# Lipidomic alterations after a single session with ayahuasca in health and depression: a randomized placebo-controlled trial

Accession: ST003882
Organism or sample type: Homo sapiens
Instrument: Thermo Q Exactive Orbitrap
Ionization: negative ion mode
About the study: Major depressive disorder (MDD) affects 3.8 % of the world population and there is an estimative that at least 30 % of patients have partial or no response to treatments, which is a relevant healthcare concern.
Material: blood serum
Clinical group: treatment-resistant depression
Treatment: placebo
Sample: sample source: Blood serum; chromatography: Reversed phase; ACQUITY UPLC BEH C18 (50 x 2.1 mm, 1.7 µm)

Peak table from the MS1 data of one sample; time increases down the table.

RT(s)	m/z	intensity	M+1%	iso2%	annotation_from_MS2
145	253.2173	2.4e6	16	-
154	234.9214	8.0e5	-	-
154	292.9459	7.5e5	-	-
156	303.2329	1.5e6	22	-
160	274.9718	5.1e5	-	-
161	292.8915	2.2e6	-	-
162	311.9015	4.8e5	-	-
163	310.9020	2.4e6	-	-
163	434.8612	4.8e5	-	-
173	279.2329	1.0e7	18	2
178	232.9246	7.3e6	-	-
178	370.8686	1.0e6	-	-
180	233.9241	1.1e6	-	-
189	301.1660	4.4e6	14	7
189	361.1872	4.4e6	23	5
192	169.9288	1.6e6	-	-
193	209.9690	7.5e5	-	-
200	167.9317	4.9e6	-	-
205	210.9317	9.6e5	-	-
208	201.0255	2.6e7	-	-
208	203.0231	3.5e6	-	-
208	254.9486	2.3e6	-	-
208	359.0147	2.1e6	22	15
208	220.9958	1.7e6	-	-
208	238.9894	6.4e5	-	-
208	237.9924	5.9e5	-	-
208	218.9992	4.9e5	-	-
209	236.9922	4.2e6	-	-
209	313.9309	3.2e6	-	-
209	374.9921	2.8e6	-	-
209	187.0098	1.1e6	-	-
209	355.9778	5.7e5	-	-
210	286.9120	2.4e6	-	-
210	283.0286	2.4e6	15	13
211	235.9535	1.4e6	-	-
211	456.9953	8.3e5	-	-
211	219.0069	8.3e5	12	-
212	202.0265	2.5e6	-	-
214	391.9081	1.2e6	-	-
216	208.9346	2.5e6	-	-
217	288.9090	1.0e6	-	-
219	270.9261	6.3e5	-	-
221	364.8890	7.7e5	-	-
228	361.2594	1.5e6	18	-	C19H37O6-
229	346.8785	4.8e5	-	-
232	255.2329	2.4e7	17	1
232	337.2360	8.0e5	19	-
233	351.2207	8.4e5	17	-
259	281.2485	1.6e7	18	1
259	377.2363	6.1e5	21	-
259	363.2516	6.1e5	26	-
291	269.2487	1.0e6	23	-
305	167.9317	5.1e6	-	-
311	375.1847	6.2e5	22	13
313	389.2909	5.6e6	23	3
313	695.3119	1.5e6	40	12
327	389.2910	1.7e8	24	3
327	365.2463	2.0e7	22	31
327	441.2629	1.3e7	27	38
327	375.2752	4.0e6	20	4
327	380.0325	6.4e5	21	-
328	158.9754	2.6e6	4	4
328	124.9914	1.9e6	-	-
328	112.9856	1.5e6	-	-
328	470.2801	1.2e6	29	-
328	489.2476	1.0e6	29	38
328	353.0137	1.0e6	20	43
328	390.3142	5.4e5	-	-
328	618.2985	5.3e5	-	-
329	519.2788	9.8e5	34	-
329	540.3211	6.0e5	36	-
329	250.9814	5.0e5	-	-
336	578.3461	1.2e6	35	7
341	279.2329	1.2e6	19	-
346	283.2642	2.3e7	19	2
346	379.2520	8.1e5	25	-
346	365.2670	8.0e5	24	-
383	554.3462	5.2e5	32	-
393	391.9081	6.3e5	-	-
421	209.9690	5.9e5	-	-
424	554.3461	4.1e6	29	7
424	167.9317	4.9e6	-	-
427	417.3222	3.3e6	26	4	C23H45O6-
435	146.9659	2.6e7	-	-
435	169.9287	1.5e6	-	-
437	580.3619	5.5e5	37	-	C28H55NO9P-
448	380.0325	4.8e5	36	-
449	417.3221	9.7e7	26	4
449	403.3065	2.4e6	25	4
449	420.2968	5.5e5	25	-
450	393.2778	1.2e7	24	30
450	441.2629	1.0e7	24	34
450	112.9856	1.4e6	-	-
450	519.2788	1.3e6	40	6
450	353.0136	5.0e5	28	46
483	546.2589	2.6e6	37	14
488	519.2398	1.6e6	-	-
488	684.5975	5.9e5	-	-
488	489.2473	2.0e6	-	-
489	762.5849	5.7e5	-	-
490	471.2812	7.1e5	17	-
493	520.2411	5.8e5	-	-
495	468.2817	4.6e7	26	-
495	521.2369	7.1e5	45	-
496	844.6078	1.0e6	53	-	PC 36:2, C44H84NO8P [M+CH3COO]-
496	491.2435	8.5e5	37	-
496	842.5920	6.0e5	68	-
496	761.5812	1.3e6	-	-
498	470.2797	2.5e6	-	-
499	279.2329	7.0e5	-	-
504	445.2572	7.8e5	-	-
506	437.2765	6.0e5	25	-
506	375.2934	4.9e5	-	-
507	443.2470	2.4e6	38	17
507	479.2245	6.2e5	40	44
507	465.5736	5.1e5	33	-
508	503.2129	5.6e5	37	-
509	337.2360	4.9e5	-	-
512	390.3124	2.8e6	-	-
512	281.2486	8.4e5	-	-
513	459.3280	5.9e5	-	-
516	683.5941	1.3e6	-	-
517	686.5685	6.4e5	-	-
518	539.3249	7.6e5	-	-
519	146.9659	9.7e6	-	-
519	141.0169	5.1e7	-	-
519	445.3534	2.9e6	26	-
519	465.0407	5.2e5	-	-
520	659.5500	5.2e5	-	-
522	407.2824	5.6e5	-	-
523	269.2486	1.0e6	-	-
524	465.3074	3.2e8	-	-	C23H45O9-
524	467.3062	2.1e7	25	4
524	389.3093	1.2e7	-	-
524	519.2789	4.7e6	35	8
524	543.2847	3.0e6	-	-
524	406.2890	2.2e6	-	-
524	661.5256	1.2e6	59	-
524	483.2635	9.9e5	-	-
524	603.2509	8.6e5	-	-
524	620.2982	8.0e5	46	-
524	670.2975	7.0e5	-	-
524	639.2641	6.8e5	48	49
524	490.2508	6.0e5	-	-
524	531.2849	6.0e5	37	-
524	465.5754	5.6e5	26	-
524	441.2630	3.2e7	26	37
524	591.2797	4.8e6	40	46
524	618.2987	4.1e6	-	-
524	689.5578	1.9e6	56	22
524	479.3224	1.4e6	36	-
524	853.5895	7.7e5	-	-
524	365.2663	7.2e5	-	-
524	372.3040	5.0e5	-	-
525	396.3478	1.0e6	26	-
526	547.3131	8.4e5	-	-
527	465.2797	1.5e6	-	-
527	885.5500	3.7e6	54	15
527	112.9856	2.7e6	-	-
531	861.5501	8.6e5	42	-
535	507.4779	6.8e5	-	-
536	594.2787	8.3e5	-	-
536	465.5764	5.3e5	-	-
538	544.2865	1.2e6	-	-
538	465.2630	7.2e5	-	-
538	854.5928	7.0e5	-	-
538	466.2747	6.4e5	-	-
538	495.3372	5.5e5	32	-
538	602.3099	5.3e5	-	-
538	775.6132	5.2e5	-	-
539	543.2294	8.9e5	45	-
540	466.3094	1.1e8	-	-
540	451.2920	2.0e7	29	7
540	615.3239	9.9e6	-	-
540	405.2860	8.7e6	-	-
540	555.3028	2.5e6	46	20
540	465.3352	1.5e6	-	-
540	465.3516	8.8e5	-	-
541	601.3085	1.0e6	-	-
541	585.3310	6.5e5	-	-
542	564.3437	1.3e6	51	-
546	547.2962	4.8e5	-	-
549	494.3413	2.0e6	-	-
549	618.3242	7.2e5	-	-
552	493.3385	5.6e6	-	-
552	616.3258	5.0e6	41	-
552	619.3001	1.8e6	-	-
552	339.3267	5.0e5	-	-
556	865.5793	6.8e5	33	-
560	864.5758	1.2e6	-	-	PC 38:6, C46H80NO8P [M+CH3COO]-
561	496.3126	9.2e5	-	-
585	169.9287	5.4e5	-	-
587	146.9659	1.2e7	-	-
588	167.9316	1.8e6	-	-
595	509.3575	5.0e5	-	-
599	668.6030	1.5e6	23	-
601	670.5741	1.7e6	41	11
601	643.5548	9.7e5	46	40
601	667.5996	3.3e6	-	-
602	137.0274	4.8e5	-	-
603	582.3774	1.1e6	35	-	LPC 18:0, C26H54NO7P [M+CH3COO]-
604	840.5761	2.1e6	53	18
605	549.5249	5.9e5	38	-
607	670.2977	6.0e5	52	-
607	585.3298	5.3e5	57	-
607	447.3334	5.2e5	-	-
608	485.3064	4.9e5	39	-
609	507.3541	1.9e7	34	6
609	510.3288	1.9e6	40	11
609	377.0580	7.2e5	27	-
609	669.2960	1.6e6	-	-
610	353.0136	7.1e5	-	-
611	483.3098	1.4e6	-	-
618	367.3582	7.4e5	27	-
619	423.4210	4.8e5	-	-
619	112.9856	2.5e6	-	-
619	317.0368	1.6e6	27	16
619	137.0274	6.1e5	-	-
621	216.9919	5.0e5	-	-
624	997.8292	1.2e6	62	21
624	314.9279	2.3e6	-	-
624	286.9120	1.3e6	-	-
624	968.8242	6.9e5	70	-
625	965.8510	1.9e6	62	22
626	208.9347	2.0e6	-	-
626	519.2402	1.3e6	-	-
626	591.5726	1.1e6	58	-
626	155.9469	5.4e5	-	-
626	154.9473	4.8e6	-	-
626	941.8058	8.9e5	66	47
626	173.9574	8.7e5	-	-
626	311.9016	5.5e5	-	-
627	452.2950	2.3e6	-	-
627	741.2974	7.9e5	66	62
627	633.3267	7.3e5	61	50
627	543.2299	6.8e5	-	-
627	801.2635	6.6e5	54	58
627	765.2867	6.4e5	78	-
627	544.2870	5.2e5	-	-
628	270.9261	1.1e6	-	-
628	615.2704	9.0e5	-	-
628	675.2913	6.8e5	47	-
628	254.9611	1.7e6	-	-
628	300.0095	1.2e6	-	-
628	418.9131	7.7e5	-	-
628	216.9920	5.3e5	-	-
629	441.2630	1.7e7	-	-
629	513.3023	1.1e7	34	-
629	451.2918	8.1e6	-	-
629	524.3333	3.4e6	-	-
629	591.3180	2.2e6	-	-
629	658.3734	9.0e5	-	-
629	453.2886	7.2e5	-	-
629	687.3096	6.2e5	-	-
629	869.6105	6.1e5	38	-
629	521.2372	5.6e5	38	-
630	172.9578	8.2e6	-	-
630	374.8944	1.8e6	-	-
630	396.9308	1.3e6	-	-
630	525.3294	1.2e6	34	-
630	660.3458	8.2e5	-	-
630	330.8926	7.3e5	-	-
630	616.2710	5.0e5	-	-
631	537.3469	1.1e8	41	12
631	443.2595	6.8e6	-	-
631	232.9246	6.6e6	-	-
631	477.3255	3.6e6	39	-
631	236.9923	3.1e6	-	-
631	292.8916	2.4e6	-	-
631	516.3014	1.7e6	-	-
631	233.9242	1.2e6	-	-
631	210.9317	8.2e5	-	-
631	597.3498	8.0e5	46	-
631	574.9654	6.3e5	-	-
631	392.9054	6.1e5	-	-
631	394.9795	5.2e5	-	-
631	490.8732	5.2e5	-	-
631	540.3214	1.5e7	36	12
631	523.3312	9.6e6	-	-
631	127.0013	2.9e6	-	-
631	310.9021	2.2e6	-	-
631	657.3710	1.6e6	-	-
631	414.8867	1.0e6	32	-
631	592.3204	8.9e5	42	-
631	474.8538	6.5e5	30	-
632	370.8688	7.9e5	40	-
632	292.9460	7.6e5	-	-
632	381.3737	7.4e5	-	-
632	234.9215	7.4e5	-	-
633	442.2655	4.8e6	-	-
633	515.2991	4.1e6	-	-
633	434.8614	9.8e5	35	-
633	537.3898	6.1e5	-	-
633	561.2874	5.8e5	-	-
633	293.8912	5.5e5	-	-
633	202.9874	4.8e6	6	-
633	868.6078	9.6e5	-	-
634	254.9487	1.9e6	-	-
634	318.9954	8.6e5	-	-
634	480.3251	5.6e5	-	-
634	535.3859	5.5e5	-	-
634	238.9895	5.5e5	-	-
634	229.0380	5.0e5	-	-
635	288.9092	5.2e5	-	-
635	494.8993	4.9e5	-	-
636	284.9906	1.3e6	-	-
636	232.9789	7.7e5	-	-
636	390.9140	6.6e5	-	-
636	187.0098	5.6e5	-	-
636	360.9767	4.9e5	-	-
637	483.2635	5.5e5	-	-
637	237.9927	4.8e5	-	-
638	444.2624	1.8e6	-	-
638	375.9958	7.4e5	-	-
638	352.9486	6.0e5	-	-
638	627.3423	3.1e6	50	30
638	565.3781	2.3e6	-	-
638	274.9718	1.6e6	-	-
638	520.2816	9.4e5	-	-
638	336.9643	6.2e5	-	-
638	174.9547	6.1e5	-	-
639	141.0169	6.9e7	-	-
639	605.4798	2.5e6	44	-
639	219.0070	1.0e6	-	-
639	412.8954	1.0e6	-	-
639	581.4342	6.8e5	-	-
639	451.4522	5.8e5	-	-
640	690.3379	3.3e6	45	23
640	352.9291	2.7e6	-	-
640	741.3356	1.4e6	40	23
640	748.3321	7.2e5	61	-
640	217.0140	6.2e5	-	-
640	356.9749	6.1e5	-	-
641	299.0061	1.3e7	-	-
641	687.3639	8.4e6	52	28
641	381.0092	5.3e6	-	-
641	663.3195	3.2e6	45	62
641	137.0275	1.0e6	-	-
641	217.0391	9.6e5	-	-
641	400.9985	8.8e5	-	-
641	673.3483	8.6e5	52	-
641	465.4676	7.4e5	33	-
641	819.5956	6.6e5	-	-
641	723.2861	5.9e5	-	-
642	538.9986	7.9e5	-	-
642	547.3123	5.8e5	-	-
642	633.6191	1.5e6	49	-
642	566.3802	8.8e5	33	-
642	336.9098	8.6e5	-	-
642	366.9934	8.6e5	-	-
643	374.9922	4.6e6	-	-
643	747.3308	1.2e6	-	-
643	818.5919	1.2e6	-	-
643	434.9321	1.0e6	-	-
643	762.5086	6.3e5	-	-
643	837.3262	6.1e5	-	-
643	611.3653	5.9e5	-	-
643	478.9338	5.4e5	-	-
644	223.0200	3.9e6	-	-
644	463.0124	2.0e6	-	-
644	395.3894	9.6e5	-	-
644	239.0596	7.8e5	-	-
644	705.6761	4.9e5	-	-
645	358.9459	6.5e5	-	-
645	551.3628	6.1e5	-	-
647	215.0050	2.7e6	-	-
647	677.5361	5.4e5	-	-
647	276.9431	5.0e5	-	-
648	456.9954	2.0e6	-	-
648	299.0808	1.9e6	-	-
649	519.2790	2.5e6	-	-
649	250.9816	6.7e5	-	-
649	476.9842	5.4e5	-	-
649	218.9992	6.9e5	-	-
650	379.2525	9.1e5	-	-
651	220.9959	2.0e6	-	-
651	137.0274	8.3e5	-	-
652	627.5208	5.7e5	-	-
652	409.4050	7.3e5	-	-
653	675.6660	1.3e6	-	-
653	679.5519	6.8e5	44	-
653	382.0126	6.8e5	-	-
653	623.5737	6.1e5	-	-
654	493.4991	8.8e5	38	-
654	351.2209	5.6e5	-	-
654	747.7227	5.1e5	-	-
654	653.5367	5.1e5	-	-
655	609.3863	1.0e6	-	-
655	507.5143	9.5e5	46	-
656	676.6692	7.0e5	-	-
656	529.4627	6.1e5	-	-
657	136.9912	1.0e6	-	-
658	655.5526	8.5e5	47	-
658	216.9920	5.9e5	-	-
658	610.3880	5.8e5	35	-
660	651.6050	1.4e6	53	-	C40H79N2O4-
660	423.4209	8.6e5	43	-
660	654.5794	6.1e5	-	-
661	949.8556	7.6e5	72	-
661	627.5596	7.1e5	32	-
